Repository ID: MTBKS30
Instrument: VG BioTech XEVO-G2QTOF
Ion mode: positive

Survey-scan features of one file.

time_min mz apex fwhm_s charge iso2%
9.58 449.104 2.4e2 6 - -
9.58 128.108 2.4e2 3 - -
9.58 176.089 1.9e2 3 - -
9.59 147.932 1.7e2 2 - -
9.59 279.236 1.7e2 1 - -
9.59 223.990 1.6e2 3 - -
9.59 91.499 2.2e2 2 - -
9.59 171.147 1.3e2 6 - -
9.60 140.996 2.3e2 1 - -
9.60 509.178 1.2e2 4 - -
9.60 130.964 1.1e2 3 - -
9.60 354.411 3.7e2 2 - -
9.61 91.503 1.9e2 4 - -
9.61 111.523 3.1e2 1 - -
9.62 160.095 2.1e2 2 - -
9.62 158.965 1.1e2 5 - -
9.62 112.514 2.4e2 1 - -
9.62 128.102 1.7e2 2 - -
9.62 141.982 1.6e2 1 - -
9.62 251.143 1.4e2 3 - -
9.62 109.522 1.2e2 2 - -
9.63 648.211 2.4e2 6 - -
9.63 255.228 1.8e2 3 - -
9.63 279.227 1.5e2 2 - -
9.63 381.085 1.1e2 2 - -
9.64 355.411 1.7e2 2 - -
9.64 176.092 1.1e2 1 - -
9.64 297.238 1.3e2 2 - -
9.64 90.502 4.1e2 2 - -
9.64 176.097 1.5e2 2 - -
9.64 354.422 1.4e2 2 - -
9.65 355.099 2.0e2 3 - -
9.65 153.128 1.2e2 2 - -
9.65 163.037 3.7e2 6 - -
9.65 279.231 1.7e2 8 - -
9.65 171.149 1.4e2 2 - -
9.66 251.138 2.9e2 8 - -
9.66 94.043 1.6e2 3 - -
9.66 140.992 1.3e2 4 - -
9.66 109.519 1.2e2 2 - -
9.66 354.407 2.4e2 2 - -
9.66 131.530 1.6e2 1 - -
9.66 188.962 1.8e2 2 - -
9.66 148.058 1.5e2 2 - -
9.67 190.957 1.5e2 2 - -
9.68 449.102 3.2e2 1 - -
9.68 223.989 2.3e2 7 - -
9.68 147.076 1.6e2 4 - -
9.68 110.019 2.6e2 2 - -
9.68 156.992 1.3e2 5 - -
9.69 176.092 2.1e2 4 - -
9.70 112.518 2.9e2 3 - -
9.70 111.525 2.5e2 2 - -
9.70 188.955 1.4e2 3 - -
9.70 195.994 1.2e2 8 - -
9.70 186.981 3.6e2 8 - -
9.70 153.124 1.4e2 2 - -
9.70 128.109 1.2e2 2 - -
9.70 381.080 1.5e2 3 - -
9.70 182.959 1.5e2 4 - -
9.71 156.990 1.8e2 1 - -
9.71 355.099 1.6e2 4 - -
9.71 128.106 1.6e2 7 - -
9.71 130.053 1.3e2 3 - -
9.72 147.074 1.5e2 4 - -
9.72 186.985 2.2e2 3 - -
9.72 101.071 1.5e2 3 - -
9.72 449.117 2.0e2 7 - -
9.73 223.985 1.9e2 4 - -
9.73 158.960 1.6e2 3 - -
9.73 149.933 1.2e2 7 - -
9.75 113.016 3.4e2 6 - -
9.75 255.230 3.2e2 5 - -
9.75 353.087 1.3e2 4 - -
9.76 90.502 2.9e2 3 - -
9.76 255.223 1.8e2 3 - -
9.76 143.956 1.3e2 3 - -
9.76 131.534 2.2e2 5 - -
9.76 91.506 1.8e2 8 - -
9.76 148.061 1.4e2 5 - -
9.77 648.212 2.1e2 1 - -
9.77 454.299 1.5e2 5 - -
9.77 160.097 2.7e2 2 - -
9.77 281.253 1.9e2 5 - -
9.77 527.190 1.6e2 4 - -
9.78 281.250 2.3e2 4 - -
9.78 160.980 1.1e2 2 - -
9.78 163.038 3.4e2 6 - -
9.78 190.956 2.8e2 1 - -
9.78 355.095 1.4e2 4 - -
9.78 132.531 1.6e2 6 - -
9.78 109.521 1.2e2 6 - -
9.79 186.981 3.7e2 2 - -
9.79 153.127 1.4e2 2 - -
9.79 112.519 3.1e2 3 - -
9.79 131.531 2.2e2 2 - -
9.79 648.223 2.1e2 1 - -
9.79 176.088 1.8e2 3 - -
9.80 255.230 3.0e2 3 - -
9.80 509.184 1.4e2 1 - -
9.80 449.097 1.2e2 1 - -
9.80 139.990 3.4e2 2 - -
9.80 223.987 1.5e2 2 - -
9.81 143.126 1.8e2 2 - -
9.81 648.198 1.2e2 1 - -
9.82 281.238 1.3e2 2 - -
9.82 255.238 2.1e2 1 - -
9.82 223.993 1.7e2 2 - -
9.82 279.240 1.1e2 2 - -
9.82 496.341 4.6e2 5 - -
9.83 142.120 4.3e2 2 - -
9.83 251.141 1.6e2 1 - -
9.83 102.126 1.2e2 2 - -
9.83 284.909 1.2e2 2 - -
9.83 140.996 2.8e2 1 - -
9.83 147.078 1.9e2 3 - -
9.83 190.954 1.3e2 2 - -
9.84 190.961 1.2e2 2 - -
9.84 131.536 1.9e2 2 - -
9.84 648.206 1.7e2 2 - -
9.84 148.059 1.7e2 1 - -
9.84 497.334 1.6e2 2 - -
9.84 163.041 3.4e2 3 - -
9.84 160.982 1.2e2 4 - -
9.85 251.136 2.1e2 1 - -
9.85 156.990 1.2e2 1 - -
9.85 91.504 2.1e2 1 - -
9.85 141.981 1.8e2 6 - -
9.85 102.033 1.7e2 1 - -
9.85 94.044 1.3e2 2 - -
9.85 353.081 1.2e2 1 - -
9.85 188.955 1.1e2 2 - -
9.86 190.958 1.5e2 2 - -
9.86 255.232 2.8e2 1 - -
9.86 295.228 1.3e2 2 - -
9.86 130.047 2.4e2 2 - -
9.86 182.960 1.6e2 2 - -
9.86 128.111 1.3e2 2 - -
9.86 281.245 1.2e2 2 - -
9.87 449.101 2.1e2 2 - -
9.87 648.224 1.6e2 1 1 -
9.87 527.198 1.3e2 4 - -
9.88 147.076 1.5e2 5 - -
9.88 94.044 1.5e2 5 - -
9.88 171.150 1.2e2 3 - -
9.88 251.140 2.1e2 2 - -
9.88 148.061 1.7e2 4 - -
9.88 109.521 1.2e2 3 - -
9.89 110.018 2.4e2 3 - -
9.89 200.127 1.4e2 1 - -
9.89 182.965 1.4e2 5 - -
9.89 188.961 1.3e2 4 - -
9.89 381.081 1.2e2 4 - -
9.89 295.226 1.2e2 2 - -
9.90 223.988 3.0e2 4 - -
9.90 255.233 2.7e2 3 - -
9.90 277.217 2.5e2 3 - -
9.90 355.103 1.1e2 3 - -
9.90 163.038 4.7e2 5 - -
9.90 186.978 2.9e2 3 - -
9.90 284.913 1.5e2 5 - -
9.92 449.109 2.5e2 3 - -
9.92 281.250 1.3e2 4 - -
9.93 297.238 1.4e2 2 - -
9.93 186.955 1.1e2 3 - -
9.93 283.264 2.2e2 7 - -
9.93 251.144 2.2e2 5 - -
9.93 112.521 1.2e2 1 - -
9.94 130.050 3.1e2 8 - -
9.94 195.994 2.0e2 3 - -
9.94 149.932 1.2e2 1 - -
9.94 128.106 1.8e2 8 - -
9.94 101.070 1.6e2 2 - -
9.94 648.213 1.4e2 4 - -
9.95 279.234 1.8e2 2 - -
9.95 224.166 3.4e2 1 - -
9.95 171.146 1.7e2 1 - -
9.95 176.089 1.5e2 2 - -
9.95 297.248 1.3e2 2 - -
9.95 139.041 1.1e2 1 - -
9.96 190.958 1.9e2 1 - -
9.96 188.955 1.1e2 4 - -
9.96 113.013 2.0e2 1 - -
9.96 151.033 1.1e2 5 - -
9.96 141.984 2.6e2 3 - -
9.97 284.910 1.3e2 2 - -
9.98 251.137 2.7e2 2 - -
9.98 149.933 1.1e2 2 - -
9.98 186.981 4.0e2 4 - -
9.98 143.126 1.2e2 1 - -
9.99 91.501 2.6e2 2 - -
9.99 255.230 2.3e2 4 - -
9.99 279.232 2.2e2 2 - -
9.99 224.167 2.1e2 3 - -
9.99 131.532 1.8e2 3 - -
9.99 186.977 2.9e2 2 - -
9.99 185.989 1.1e2 2 - -
10.00 223.987 1.8e2 3 - -
10.00 141.980 1.6e2 2 - -
10.00 128.105 1.5e2 5 - -
10.00 160.100 1.4e2 2 - -
10.00 147.931 1.3e2 4 - -
10.00 283.267 1.4e2 2 - -
10.00 188.955 1.2e2 3 - -
10.02 182.960 1.9e2 6 - -
10.02 265.153 1.3e2 3 - -
10.02 140.996 2.4e2 2 - -
10.02 131.537 1.8e2 1 - -
10.02 89.508 1.2e2 2 - -
10.02 205.196 1.4e2 2 - -
10.02 94.045 1.1e2 3 - -
10.03 449.108 2.3e2 3 - -
10.03 283.263 2.1e2 2 - -
10.03 184.135 1.4e2 2 - -
10.03 279.154 2.2e2 5 - -
10.03 223.991 1.8e2 2 - -
10.04 355.098 1.9e2 2 - -
10.04 148.059 1.9e2 3 - -
10.04 195.990 1.6e2 2 - -
10.04 140.992 1.3e2 3 - -
10.04 91.503 2.7e2 2 - -
10.04 128.109 2.0e2 5 - -
10.04 151.036 1.3e2 4 - -
10.04 153.134 1.2e2 1 - -
10.05 160.098 1.9e2 2 - -
10.05 297.245 1.3e2 8 - -
10.05 147.931 2.0e2 5 - -
10.05 449.116 1.7e2 3 - -
10.06 648.216 3.2e2 3 - -
10.06 284.911 1.9e2 2 - -
10.06 190.957 1.9e2 2 - -
10.06 109.521 1.5e2 5 - -
10.06 195.995 1.3e2 2 - -
10.06 527.195 1.1e2 5 - -
10.06 156.991 2.2e2 4 - -
10.06 94.047 1.4e2 1 - -
10.06 281.244 1.4e2 1 - -
10.06 176.091 2.5e2 5 - -
10.07 160.093 1.2e2 3 - -
10.07 160.102 1.4e2 3 - -
10.07 188.960 1.4e2 5 - -
10.07 115.962 1.1e2 4 - -
10.08 94.045 2.1e2 4 - -
10.08 149.931 1.2e2 4 - -
10.10 186.981 4.2e2 7 - -
10.10 279.160 3.0e2 5 - -
10.10 224.165 2.9e2 5 - -
10.10 317.114 1.4e2 5 - -
10.10 91.502 2.2e2 4 - -
10.10 139.992 1.8e2 4 - -
10.10 281.243 1.7e2 3 - -
10.10 110.023 1.2e2 5 - -
10.11 147.078 1.4e2 4 - -
10.11 200.125 1.3e2 5 - -
10.11 158.116 1.2e2 1 - -
10.11 160.097 2.5e2 3 - -
10.11 220.535 1.1e2 3 - -
10.12 132.531 1.6e2 1 - -
10.12 112.516 3.3e2 1 - -
10.13 131.533 3.1e2 6 - -
10.13 148.062 1.7e2 2 - -
10.13 255.237 1.2e2 4 - -
10.13 139.987 4.7e2 7 - -
10.13 355.098 1.8e2 2 - -
10.14 147.074 2.2e2 1 - -
10.14 160.100 1.8e2 2 - -
10.14 142.990 1.7e2 2 - -
10.14 165.983 1.3e2 4 - -
10.14 195.995 1.3e2 4 - -
10.14 267.264 1.2e2 2 - -
10.15 648.229 1.7e2 2 - -
10.15 101.071 1.5e2 4 - -
10.15 381.073 1.3e2 3 - -
10.16 149.020 2.5e2 2 - -
10.16 140.997 2.3e2 7 - -
10.16 223.988 3.7e2 1 - -
10.16 143.959 1.4e2 3 - -
10.16 449.106 3.5e2 6 - -
10.16 224.160 2.3e2 3 - -
10.16 255.236 1.6e2 2 - -
10.17 648.204 2.0e2 2 - -
10.17 284.910 2.0e2 4 - -
10.17 149.027 1.6e2 3 - -
10.17 297.248 1.1e2 2 - -
10.17 186.984 3.1e2 2 - -
10.17 130.047 2.7e2 2 - -
10.17 142.990 1.4e2 3 - -
10.18 188.957 1.5e2 2 - -
10.18 131.536 1.4e2 1 - -
10.18 283.266 3.6e2 4 - -
10.18 176.090 2.0e2 3 - -
10.18 195.992 1.9e2 4 - -
10.18 147.075 1.9e2 3 - -
10.19 223.987 3.0e2 5 - -
10.19 251.138 3.3e2 2 1 -
10.20 91.501 2.6e2 2 - -
10.20 110.017 2.1e2 1 - -
10.20 147.934 1.3e2 4 - -
10.20 94.047 1.2e2 3 - -
10.20 255.228 2.2e2 3 - -
10.21 158.959 1.4e2 2 - -
10.21 156.994 1.3e2 1 - -
10.21 153.127 1.2e2 1 - -
10.21 109.520 1.2e2 3 - -
10.21 182.962 2.0e2 2 - -
10.21 158.985 1.3e2 1 - -
10.21 102.032 1.1e2 3 - -
10.22 130.050 3.4e2 5 - -
10.22 94.043 3.0e2 1 - -
10.22 648.207 2.1e2 1 - -
10.22 186.987 2.0e2 2 - -
10.22 99.513 1.3e2 2 - -
10.22 184.136 1.3e2 2 - -
10.23 176.092 2.2e2 5 - -
10.23 190.957 1.6e2 4 - -
10.24 104.107 1.1e2 7 - -
10.24 449.118 2.0e2 3 - -
10.24 91.504 2.0e2 8 - -
10.24 140.995 1.9e2 4 - -
10.24 190.960 1.9e2 3 - -
10.24 449.100 1.8e2 4 - -
10.24 153.962 1.1e2 3 - -
10.25 141.985 1.8e2 5 - -
10.25 142.989 1.3e2 4 - -
10.25 255.231 1.1e2 3 - -
10.27 186.979 2.7e2 4 - -
10.27 147.077 2.5e2 3 - -
10.27 110.020 2.4e2 2 - -
10.27 128.108 2.0e2 6 - -
10.28 113.101 1.3e2 2 - -
10.28 112.519 2.7e2 4 - -
10.28 128.104 1.7e2 4 - -
10.29 151.035 1.1e2 5 - -
10.29 223.992 2.3e2 3 - -
10.29 284.269 1.6e2 1 - -
10.30 251.137 2.9e2 3 - -
10.30 223.988 2.3e2 2 - -
10.30 648.222 2.0e2 4 - -
10.30 160.101 1.6e2 4 - -
10.30 131.530 1.1e2 2 - -
10.30 147.073 2.4e2 5 - -
10.31 351.289 2.2e2 5 - -
10.31 156.990 2.1e2 1 - -
10.31 188.958 1.8e2 2 - -
10.31 140.999 1.3e2 2 - -
10.31 160.096 2.2e2 3 - -
10.32 355.096 1.9e2 1 - -
10.32 114.016 1.4e2 9 - -
10.32 148.056 1.2e2 2 - -
10.32 182.961 2.0e2 3 - -
10.32 267.271 1.6e2 3 - -
10.32 90.509 4.2e2 1 - -
10.32 141.981 1.7e2 2 - -
10.32 149.021 1.7e2 1 - -
10.32 279.229 1.2e2 2 - -
10.33 139.987 4.3e2 12 - -
10.33 195.992 2.0e2 3 - -
10.33 381.083 1.9e2 2 - -
10.33 224.169 3.1e2 1 - -
10.33 171.150 1.6e2 4 - -
10.33 147.929 1.5e2 4 - -
10.33 268.080 1.4e2 5 - -
10.34 284.906 1.3e2 3 - -
10.34 251.132 1.2e2 1 - -
10.34 121.064 1.5e2 2 - -
10.34 200.126 1.4e2 3 - -
10.34 94.048 1.3e2 2 - -
10.35 90.503 2.9e2 2 - -
10.35 190.954 1.3e2 3 - -
10.35 149.024 1.1e2 3 - -
10.36 267.264 2.0e2 1 - -
10.36 186.959 1.4e2 2 - -
10.36 184.134 1.2e2 1 - -
10.36 224.166 3.1e2 2 - -
10.36 297.244 1.7e2 1 - -
10.36 85.076 1.5e2 1 - -
10.36 109.520 1.5e2 2 - -
10.36 224.162 2.5e2 5 - -
10.36 160.984 1.7e2 2 - -
10.37 141.983 1.9e2 2 - -
10.37 449.105 2.8e2 6 - -
10.38 251.137 2.8e2 5 - -
10.38 200.130 1.8e2 4 - -
10.38 132.531 1.7e2 1 - -
10.38 255.235 1.3e2 2 - -
10.39 251.141 2.2e2 2 - -
10.39 91.507 1.7e2 1 - -
10.39 148.063 1.6e2 2 - -
10.39 190.957 1.2e2 2 - -
10.40 140.995 2.8e2 4 - -
10.40 160.101 2.4e2 2 - -
10.40 182.959 1.6e2 1 - -
10.40 101.070 1.6e2 4 - -
10.40 128.106 2.4e2 2 - -
10.40 160.097 2.3e2 5 - -
10.40 251.127 1.2e2 2 - -
10.40 188.958 2.0e2 1 - -
10.40 176.089 1.8e2 4 - -
10.41 355.094 1.3e2 5 - -
10.42 91.504 3.0e2 2 - -
